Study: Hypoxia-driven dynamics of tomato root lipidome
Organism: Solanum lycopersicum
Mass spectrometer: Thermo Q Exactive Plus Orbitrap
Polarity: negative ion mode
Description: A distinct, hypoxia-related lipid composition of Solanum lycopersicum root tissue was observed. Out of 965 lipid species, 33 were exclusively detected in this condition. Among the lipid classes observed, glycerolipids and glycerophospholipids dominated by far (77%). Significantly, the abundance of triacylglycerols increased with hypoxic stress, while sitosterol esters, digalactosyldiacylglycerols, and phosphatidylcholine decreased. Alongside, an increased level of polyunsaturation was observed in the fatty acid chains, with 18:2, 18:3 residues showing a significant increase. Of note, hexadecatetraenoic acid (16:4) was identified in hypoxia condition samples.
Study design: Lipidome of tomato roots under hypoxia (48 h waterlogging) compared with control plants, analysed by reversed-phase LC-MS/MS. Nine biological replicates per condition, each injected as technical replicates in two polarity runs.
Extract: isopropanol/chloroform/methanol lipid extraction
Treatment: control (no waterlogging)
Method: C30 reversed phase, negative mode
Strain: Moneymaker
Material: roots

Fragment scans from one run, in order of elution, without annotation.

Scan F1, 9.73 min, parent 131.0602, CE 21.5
131.060   100
113.925   89
99.924   30
87.044   14
70.968   14
98.938   7
85.065   5

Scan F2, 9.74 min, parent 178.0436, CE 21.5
178.043   100
162.025   77
71.020   15
134.874   11
161.887   10
134.987   7
162.887   6
141.076   5
101.957   4
92.963   4
160.929   4

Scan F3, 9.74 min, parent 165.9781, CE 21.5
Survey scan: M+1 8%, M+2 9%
165.978   100
134.006   1
57.974   1

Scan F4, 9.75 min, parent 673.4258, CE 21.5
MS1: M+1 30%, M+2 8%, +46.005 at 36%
673.426   100
163.033   33
287.123   16
407.165   16
389.155   15
333.129   7
147.055   5
283.265   3
645.433   2
305.133   2
361.161   2
219.059   2
203.082   2

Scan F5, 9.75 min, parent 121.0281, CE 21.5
121.028   100
94.028   3
107.121   2

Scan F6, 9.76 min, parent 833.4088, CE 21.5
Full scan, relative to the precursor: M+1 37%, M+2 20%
158.974   100
115.919   45
100.932   16
163.033   4

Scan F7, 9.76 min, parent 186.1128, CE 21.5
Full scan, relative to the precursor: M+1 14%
186.113   100
125.096   55
142.897   23
158.892   23
99.925   4

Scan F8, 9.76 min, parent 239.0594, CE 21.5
223.028   100
195.139   41
154.062   6
112.984   5
174.211   5
217.246   4
106.889   4

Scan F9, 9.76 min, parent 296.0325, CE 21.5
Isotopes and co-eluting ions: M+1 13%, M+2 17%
296.032   100
69.036   47
129.148   2

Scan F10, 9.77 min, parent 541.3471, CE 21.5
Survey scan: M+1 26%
541.346   100
163.032   94
245.075   32
513.351   14
162.025   9
523.335   7
147.055   5
420.020   4
110.904   4
76.932   4
87.019   4

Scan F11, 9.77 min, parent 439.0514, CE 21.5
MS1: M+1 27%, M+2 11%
325.059   100
112.984   78
68.994   7

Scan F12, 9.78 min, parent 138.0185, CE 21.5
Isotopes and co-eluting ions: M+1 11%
138.018   100
108.020   9
126.136   3
111.007   3

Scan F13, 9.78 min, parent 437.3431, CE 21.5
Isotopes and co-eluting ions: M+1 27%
437.343   100
70.951   7
112.984   2
135.869   2
310.887   2
205.952   2
74.908   1
67.942   1

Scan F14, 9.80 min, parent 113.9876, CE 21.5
68.994   100
69.998   93
97.930   61
113.987   18
59.049   5

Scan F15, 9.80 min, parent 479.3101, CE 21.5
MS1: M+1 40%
479.310   100
403.747   1
148.116   1
58.003   1
53.009   1

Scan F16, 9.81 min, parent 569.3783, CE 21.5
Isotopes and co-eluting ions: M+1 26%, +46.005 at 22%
569.378   100
163.033   30
541.383   11
112.984   5
147.055   4
162.024   2
165.978   2
475.089   2
97.074   2
153.833   1

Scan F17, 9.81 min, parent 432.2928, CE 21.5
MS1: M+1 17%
432.296   100
404.301   16
165.028   16
166.032   7
163.032   3
164.036   3
147.055   2
90.890   1
157.898   1
51.992   1

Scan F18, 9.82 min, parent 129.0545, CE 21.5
69.032   100
99.924   55
69.036   54
85.028   14
84.937   13
84.984   10
115.919   8
129.055   7
99.897   6
65.924   6
73.022   6
85.869   5

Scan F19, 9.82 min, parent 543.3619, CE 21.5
112.984   100
543.363   24
68.994   11
163.032   10

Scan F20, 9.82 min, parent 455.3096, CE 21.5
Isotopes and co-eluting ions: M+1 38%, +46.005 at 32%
455.310   100
163.032   30
427.317   15
162.025   4
147.055   4
308.042   2
171.949   2
158.974   2
266.216   2
260.892   2

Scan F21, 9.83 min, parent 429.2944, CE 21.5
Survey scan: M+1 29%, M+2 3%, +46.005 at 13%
429.294   100
163.032   31
401.299   18
147.055   4
162.024   3

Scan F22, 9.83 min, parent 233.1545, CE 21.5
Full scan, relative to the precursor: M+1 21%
233.154   100
83.049   2
188.942   1
99.947   1

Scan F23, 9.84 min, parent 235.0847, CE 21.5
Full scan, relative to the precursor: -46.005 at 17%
90.932   100
145.016   95
146.958   92
106.927   47
103.919   43
102.932   40
128.984   38
178.039   34
173.011   34
63.970   26
74.919   24

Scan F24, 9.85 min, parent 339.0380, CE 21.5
339.039   100
248.825   38
163.111   27
176.004   25
177.012   11
163.033   5
236.795   5
268.999   5
321.208   5

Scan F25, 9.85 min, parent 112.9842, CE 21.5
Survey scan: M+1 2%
68.994   100
112.984   9

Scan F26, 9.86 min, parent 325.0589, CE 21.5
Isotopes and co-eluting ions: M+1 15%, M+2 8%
325.059   100
162.025   29
163.032   15

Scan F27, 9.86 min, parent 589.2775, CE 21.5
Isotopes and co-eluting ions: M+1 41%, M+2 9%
158.974   100
115.919   49
100.932   19

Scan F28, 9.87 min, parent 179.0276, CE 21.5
179.028   100
69.032   48
69.036   20
146.048   14
134.874   13
134.987   10
162.024   9
84.989   8
150.953   5
135.044   4
145.039   4
162.891   4
163.029   3
89.023   3

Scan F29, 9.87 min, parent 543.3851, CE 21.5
112.984   100
543.378   65
163.032   12
68.994   11
515.366   4

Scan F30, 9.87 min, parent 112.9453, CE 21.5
68.994   100

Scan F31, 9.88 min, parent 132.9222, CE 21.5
115.919   100
132.922   19
100.932   11
116.920   5

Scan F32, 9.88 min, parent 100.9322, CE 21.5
100.932   100
70.879   2

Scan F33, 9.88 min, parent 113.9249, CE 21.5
113.925   100
68.994   20
69.998   20
97.930   12
69.035   8
69.031   6

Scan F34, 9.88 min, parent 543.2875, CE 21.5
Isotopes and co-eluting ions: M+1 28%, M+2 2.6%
112.984   100
163.032   17
68.994   11
515.366   5

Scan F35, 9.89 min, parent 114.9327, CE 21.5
114.933   100
99.924   78
97.930   11
68.994   9

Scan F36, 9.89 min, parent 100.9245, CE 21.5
100.925   100
68.944   23
68.948   5

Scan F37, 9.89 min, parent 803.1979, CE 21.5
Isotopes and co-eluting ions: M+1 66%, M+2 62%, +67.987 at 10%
165.040   100
239.059   55
223.028   49
91.021   26
149.008   4

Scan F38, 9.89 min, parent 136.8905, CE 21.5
136.891   100
93.033   21

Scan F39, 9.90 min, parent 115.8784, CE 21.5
99.924   100
70.140   17

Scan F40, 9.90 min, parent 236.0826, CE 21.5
176.024   100
178.040   83
103.919   29
91.930   28
174.009   28
236.082   27
145.930   13
190.927   11
145.062   10
165.851   9
115.892   9

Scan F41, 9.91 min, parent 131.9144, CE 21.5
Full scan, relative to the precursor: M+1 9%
115.919   100
100.932   6
99.924   6

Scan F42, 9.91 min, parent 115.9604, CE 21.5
99.924   100

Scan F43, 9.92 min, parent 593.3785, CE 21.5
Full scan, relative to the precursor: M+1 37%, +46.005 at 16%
163.033   100
112.984   7

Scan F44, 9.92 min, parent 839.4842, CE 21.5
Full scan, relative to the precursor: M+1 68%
501.258   100
839.491   9
70.899   6
163.033   4

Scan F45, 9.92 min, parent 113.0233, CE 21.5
68.994   100

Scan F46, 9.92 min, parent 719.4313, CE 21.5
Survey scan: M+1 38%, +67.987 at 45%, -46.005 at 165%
673.427   100
473.745   12
163.032   11
543.039   11
540.459   11
603.988   10
227.818   9
140.126   9
60.080   8

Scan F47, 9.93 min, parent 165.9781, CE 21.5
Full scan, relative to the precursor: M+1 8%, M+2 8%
165.978   100
134.005   1
57.974   1

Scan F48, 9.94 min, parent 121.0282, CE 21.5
121.028   100
52.981   3

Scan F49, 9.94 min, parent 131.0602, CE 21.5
131.060   100
113.925   94
99.924   24
87.044   10
98.938   7
85.064   5

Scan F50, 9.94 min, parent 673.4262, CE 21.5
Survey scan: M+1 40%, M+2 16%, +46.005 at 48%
673.426   100
163.033   33
389.154   16
407.163   10
71.019   10
287.122   10
333.127   9
147.055   4
71.022   3
361.161   3
93.106   2
130.138   2
294.319   2
291.080   2

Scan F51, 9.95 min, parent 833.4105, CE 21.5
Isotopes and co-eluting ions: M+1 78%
158.974   100
115.919   46
100.932   14
773.551   8
163.032   5
772.555   5

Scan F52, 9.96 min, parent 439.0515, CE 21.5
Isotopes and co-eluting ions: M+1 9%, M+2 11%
325.059   100
112.984   86
68.994   10
162.025   5

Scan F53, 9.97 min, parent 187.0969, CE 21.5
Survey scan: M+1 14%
187.097   100
125.096   50
159.893   24
158.892   23
143.898   18
142.897   17
113.925   6
99.924   5
115.919   5
112.008   3

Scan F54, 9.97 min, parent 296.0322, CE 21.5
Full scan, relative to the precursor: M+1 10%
296.032   100
204.234   2
205.166   2
63.002   2

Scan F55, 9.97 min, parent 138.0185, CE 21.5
138.018   100
108.020   12
62.053   3
131.983   3

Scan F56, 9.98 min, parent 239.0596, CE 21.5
223.028   100
195.139   31
154.062   5

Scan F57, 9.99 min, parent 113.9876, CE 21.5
68.994   100
69.998   95
97.930   49
113.988   17

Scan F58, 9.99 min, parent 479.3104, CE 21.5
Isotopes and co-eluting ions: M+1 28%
479.310   100
69.000   7
68.996   6
100.015   1

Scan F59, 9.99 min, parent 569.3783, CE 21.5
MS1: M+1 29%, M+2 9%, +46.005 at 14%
569.378   100
163.033   24
541.384   10
147.055   4
112.984   3
515.273   1
70.972   1
153.042   1
460.215   1

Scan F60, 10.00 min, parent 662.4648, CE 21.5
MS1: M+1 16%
119.034   100
101.023   36
100.039   33
616.459   20
89.023   15
59.012   14
220.082   12
142.049   10
192.930   6
158.975   6
160.060   5
421.223   5
